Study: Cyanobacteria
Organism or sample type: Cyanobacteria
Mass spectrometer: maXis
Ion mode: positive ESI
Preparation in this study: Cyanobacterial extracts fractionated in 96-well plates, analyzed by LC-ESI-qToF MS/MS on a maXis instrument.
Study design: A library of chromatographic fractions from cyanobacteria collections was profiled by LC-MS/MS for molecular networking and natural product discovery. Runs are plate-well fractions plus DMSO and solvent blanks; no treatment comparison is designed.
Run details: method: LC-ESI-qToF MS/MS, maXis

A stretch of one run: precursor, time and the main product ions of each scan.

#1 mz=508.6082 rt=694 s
strong (>30%): 116.0551 240.2674 256.2940 269.2929 306.8898 308.8910 310.3479 372.1491 413.2533 415.7738 441.2768 463.7981 475.3004 489.8290 506.4603 506.5569

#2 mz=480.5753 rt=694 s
strong (>30%): 102.0901 228.2364 256.2622 263.8919 268.2995 284.2938 300.9254 307.9612 308.3245 440.1717 477.2202 478.3035

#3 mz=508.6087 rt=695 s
strong (>30%): 156.9496 172.1130 202.9887 226.9465 254.2485 302.9785 306.8960 318.8010 371.1729 414.8067 439.0848 441.1476 442.8821 505.3464 505.5080 506.4716 506.5274

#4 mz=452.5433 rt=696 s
strong (>30%): 144.9777 158.9624 172.1156 178.9823 226.9465 259.0536 261.0211 283.2816 286.9852 298.9180 305.2519 315.1547 382.3025 384.1805 386.9789 413.2556 449.2484 450.4599

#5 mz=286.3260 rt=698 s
strong (>30%): 284.2943 284.3304
medium (5-30%): 122.0594 126.8307 148.9436 172.1084 211.8782 216.8144 216.9212 217.0724 217.1198 218.9208 223.8575 256.2590 261.1377 261.8909 271.1577 284.1357

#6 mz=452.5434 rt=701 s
strong (>30%): 158.9605 165.0555 187.0349 200.2132 213.1218 214.2507 226.9565 261.0238 310.3425 358.0797 437.2716 450.1001 450.3070 450.3630

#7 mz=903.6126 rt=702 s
strong (>30%): 226.9469 362.9222 430.9099 538.2483 565.2348 625.2604
medium (5-30%): 158.9629 498.8889 503.2391 537.2436 539.2543 566.2419 566.8799 607.2574 626.2612 634.8712 702.8625 770.8399

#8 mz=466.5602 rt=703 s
strong (>30%): 128.9502 158.9628 181.0648 226.9511 269.2061 270.2881 296.3247 341.1661 365.3129 401.9670 418.8568 424.3247 463.3319 463.7905

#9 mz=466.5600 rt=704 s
strong (>30%): 158.9663 179.0708 242.2860 270.9709 271.2823 301.3258 429.0308 434.2037 464.4281 464.4796 464.5169

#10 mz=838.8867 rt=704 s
strong (>30%): 226.9507 702.8618
medium (5-30%): 158.9644 270.9938 305.1591 352.8731 362.9204 430.9089 439.5327 498.9018 536.9289 566.8842 583.3753 584.2602 631.5031 634.8757 703.8718 835.4016

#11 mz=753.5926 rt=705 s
strong (>30%): 227.0074 363.0228 363.3114 703.0512 709.5603 710.5650 711.5691 712.5642 713.5528 739.7053 750.7083 751.7087
medium (5-30%): 281.2480 297.0163 396.3731 522.3967 633.0714 656.6721

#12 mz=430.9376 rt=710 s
strong (>30%): 227.0672
medium (5-30%): 146.1901 159.0442 160.0462 161.0401 184.9838 193.1879 205.2298 228.0695 229.0780 291.3385 295.0820 389.0408 428.5210 428.9456 429.4323
weak (<5%): 363.1150
